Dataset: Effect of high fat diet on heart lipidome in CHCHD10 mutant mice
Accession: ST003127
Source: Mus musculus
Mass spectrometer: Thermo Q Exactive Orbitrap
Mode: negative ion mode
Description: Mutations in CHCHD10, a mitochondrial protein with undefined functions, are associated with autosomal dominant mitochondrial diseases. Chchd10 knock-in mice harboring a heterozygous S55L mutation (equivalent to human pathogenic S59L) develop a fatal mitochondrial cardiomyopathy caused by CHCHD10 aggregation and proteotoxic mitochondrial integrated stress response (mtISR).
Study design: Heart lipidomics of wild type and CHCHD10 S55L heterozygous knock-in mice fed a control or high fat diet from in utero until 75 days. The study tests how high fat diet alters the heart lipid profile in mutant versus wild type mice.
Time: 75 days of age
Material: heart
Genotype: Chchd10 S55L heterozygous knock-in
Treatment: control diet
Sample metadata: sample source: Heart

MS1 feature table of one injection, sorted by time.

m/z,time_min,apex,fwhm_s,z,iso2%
909.510,15.81,1.4e5,10,-,-
795.559,15.81,8.8e4,7,-,-
971.580,15.81,7.6e4,10,-,-
766.504,15.81,5.3e4,13,-,-
822.467,15.81,5.2e4,8,-,-
872.452,15.81,4.9e4,8,-,-
1550.066,15.81,4.8e4,7,-,-
688.458,15.81,4.6e4,6,-,-
858.512,15.83,2.5e5,12,-,-
740.522,15.83,7.4e4,6,-,-
340.203,15.83,6.8e4,7,-,-
903.492,15.83,5.1e4,12,-,-
778.570,15.85,1.6e5,10,1,-
1585.118,15.85,1.2e5,8,1,-
926.499,15.85,5.3e4,10,-,-
767.507,15.85,4.8e4,8,-,-
1028.525,15.85,4.7e4,6,-,-
961.550,15.87,1.5e5,9,-,-
1289.733,15.87,1.1e5,7,1,-
820.549,15.87,1.0e5,8,-,-
960.538,15.87,1.0e5,7,-,-
890.553,15.87,8.2e4,8,-,-
1595.091,15.87,8.0e4,6,-,-
928.545,15.87,6.8e4,8,1,-
1544.066,15.87,6.4e4,19,-,-
924.501,15.87,5.4e4,8,-,-
788.548,15.89,6.1e5,12,1,-
893.566,15.89,5.8e5,10,-,-
774.508,15.89,4.4e5,8,-,-
866.547,15.89,3.4e5,9,-,-
810.528,15.89,3.1e5,23,-,-
1012.550,15.89,2.3e5,9,1,-
856.508,15.89,1.5e5,10,-,-
804.481,15.89,1.2e5,8,-,-
1006.534,15.89,1.1e5,7,1,-
810.565,15.89,9.5e4,10,-,-
806.535,15.89,8.0e4,13,-,-
1231.767,15.89,6.9e4,7,-,-
1029.539,15.89,6.8e4,7,-,-
1074.521,15.89,6.7e4,3,-,-
880.587,15.89,6.6e4,9,-,-
798.536,15.89,5.6e4,10,-,-
989.553,15.89,5.0e4,5,1,-
768.542,15.89,4.8e4,5,-,-
892.565,15.89,4.6e4,15,-,-
1054.523,15.93,9.4e4,10,-,-
1003.521,15.93,9.3e4,6,-,-
1581.091,15.93,8.1e4,7,-,-
1002.507,15.93,7.9e4,7,-,-
787.542,15.93,7.2e4,8,-,-
869.557,15.95,5.8e5,21,1,-
986.535,15.95,4.6e5,24,1,29
936.537,15.95,2.5e5,27,1,-
1559.102,15.95,1.5e5,10,1,54
1579.092,15.95,9.4e4,7,-,-
1594.084,15.95,8.0e4,13,-,-
1048.507,15.95,7.6e4,6,-,-
695.995,15.95,7.6e4,36,-,-
981.523,15.97,2.1e5,17,-,-
1568.067,15.97,1.2e5,15,1,49
766.539,15.97,9.0e4,24,-,-
965.544,15.97,8.0e4,9,-,-
916.571,15.97,7.7e4,5,-,-
934.523,15.99,3.8e5,17,-,-
1055.538,15.99,1.3e5,15,-,-
849.890,15.99,1.2e5,12,-,-
1273.737,15.99,9.7e4,8,1,-
793.555,15.99,7.7e4,7,-,-
935.533,16.00,3.7e5,24,-,-
293.176,16.00,3.3e5,108,-,-
747.567,16.00,1.5e5,13,-,-
1037.495,16.00,1.0e5,16,-,-
835.569,16.00,9.0e4,15,-,-
995.494,16.00,6.8e4,10,-,-
980.517,16.02,3.8e5,16,-,-
902.531,16.02,3.1e5,16,1,-
733.504,16.02,3.0e5,13,-,-
998.492,16.02,1.7e5,10,1,-
212.893,16.02,1.7e5,15,-,-
212.520,16.02,1.2e5,9,-,-
212.515,16.02,5.4e4,7,-,-
212.643,16.04,4.3e5,13,-,-
796.514,16.04,1.9e5,12,-,-
849.909,16.04,1.6e5,12,1,-
1566.963,16.04,1.1e5,23,-,-
720.497,16.04,1.1e5,14,-,-
1166.991,16.04,5.6e4,37,-,-
851.215,16.06,1.7e5,12,-,-
834.566,16.06,1.4e5,13,-,-
760.493,16.06,1.3e5,13,-,-
1056.540,16.06,5.1e4,15,-,-
1038.497,16.06,4.6e4,13,-,-
814.561,16.08,5.0e5,18,-,-
908.520,16.08,2.0e5,23,-,-
1434.064,16.08,1.9e5,5,-,-
991.639,16.08,1.1e5,14,-,-
299.259,16.08,4.9e4,27,-,-
808.536,16.10,4.5e5,12,1,-
813.527,16.10,1.7e5,20,1,-
871.534,16.10,1.6e5,17,-,-
964.541,16.12,1.7e5,18,-,-
650.949,16.12,1.1e5,15,-,-
894.551,16.14,2.9e5,15,1,-
817.562,16.14,1.2e5,7,-,-
212.768,16.14,8.6e4,15,-,-
812.523,16.16,4.2e5,22,-,-
1545.072,16.16,3.4e5,10,-,-
1570.080,16.16,1.6e5,8,-,-
946.569,16.16,1.5e5,13,-,-
1266.983,16.16,1.4e5,13,-,-
645.449,16.16,9.1e4,7,-,-
1002.507,16.16,7.3e4,10,-,-
799.550,16.18,5.4e5,16,-,-
866.547,16.18,2.5e5,14,-,-
909.643,16.18,1.2e5,7,-,-
825.524,16.18,7.5e4,8,-,-
1065.994,16.18,7.1e4,13,-,-
1579.087,16.18,6.1e4,7,-,-
873.549,16.20,1.4e5,13,-,-
797.534,16.20,1.0e5,14,-,-
1048.505,16.20,8.2e4,7,-,-
1223.753,16.20,7.8e4,12,-,-
1004.526,16.20,4.7e4,8,-,-
1544.068,16.22,2.9e5,12,-,-
695.464,16.22,1.3e5,13,-,-
960.538,16.22,1.0e5,12,-,-
235.926,16.22,8.9e4,10,-,-
937.543,16.22,8.2e4,8,-,-
868.464,16.22,6.7e4,6,-,-
649.953,16.22,6.3e4,7,-,-
977.538,16.23,5.6e5,12,1,26
1576.072,16.23,1.6e5,12,1,-
1012.550,16.23,1.4e5,9,1,-
874.482,16.23,1.3e5,9,1,-
927.522,16.23,1.2e5,9,-,-
994.526,16.23,1.2e5,8,-,-
831.499,16.23,1.1e5,7,-,-
1571.086,16.23,9.8e4,9,-,-
922.570,16.23,8.7e4,9,-,-
1045.524,16.23,8.6e4,9,-,-
822.473,16.23,7.6e4,7,-,-
967.508,16.23,6.9e4,5,-,-
765.519,16.23,6.8e4,10,-,-
844.550,16.25,9.6e4,12,-,-
833.510,16.25,8.9e4,9,-,-
801.503,16.25,8.7e4,10,-,-
221.154,16.25,8.2e4,13,-,-
1510.025,16.25,7.9e4,5,-,-
1006.533,16.25,7.5e4,12,-,-
836.483,16.25,4.7e4,5,-,-
694.482,16.27,3.2e5,12,1,-
953.537,16.27,2.6e5,10,1,-
855.491,16.27,2.5e5,9,-,-
823.487,16.27,2.1e5,12,1,-
236.105,16.27,1.2e5,17,-,-
900.472,16.27,1.1e5,10,-,-
473.282,16.27,1.0e5,20,-,-
845.553,16.27,9.2e4,8,-,-
1003.522,16.27,9.0e4,8,-,-
1021.523,16.27,8.4e4,6,-,-
1039.505,16.27,7.0e4,13,-,-
872.538,16.27,6.6e4,8,-,-
340.203,16.27,6.3e4,17,-,-
809.551,16.27,5.9e4,6,-,-
265.147,16.27,5.1e4,7,-,-
789.527,16.29,4.5e5,13,-,-
906.487,16.29,1.6e5,9,1,-
724.493,16.29,1.2e5,9,-,-
970.523,16.29,9.2e4,10,-,-
828.472,16.29,8.6e4,5,1,-
785.517,16.29,6.6e4,16,-,-
962.548,16.29,5.8e4,10,-,-
797.471,16.29,4.8e4,5,-,-
839.544,16.31,1.7e5,16,-,-
854.475,16.31,8.4e4,6,-,-
312.172,16.31,6.9e4,20,-,-
542.454,16.31,6.6e4,6,-,-
823.569,16.31,6.2e4,7,-,-
689.005,16.31,5.7e4,22,-,-
722.484,16.31,4.6e4,5,-,-
836.580,16.33,1.8e5,12,1,-
694.994,16.33,1.8e5,36,-,-
767.519,16.33,1.7e5,9,1,-
780.480,16.33,9.0e4,8,-,-
564.497,16.33,7.3e4,6,-,-
886.507,16.33,7.1e4,9,-,-
547.507,16.33,5.9e4,6,-,-
928.607,16.33,5.7e4,5,-,-
721.480,16.33,5.4e4,12,-,-
633.885,16.33,4.6e4,10,-,-
883.538,16.35,5.2e5,14,1,-
818.517,16.35,2.6e5,9,1,18
784.514,16.35,1.5e5,17,-,-
906.616,16.35,1.2e5,8,-,-
951.527,16.35,1.1e5,8,1,-
525.464,16.35,8.3e4,7,-,-
629.515,16.35,6.8e4,7,-,-
849.536,16.35,6.7e4,5,-,-
309.170,16.35,6.2e4,13,-,-
873.510,16.35,5.7e4,5,-,-
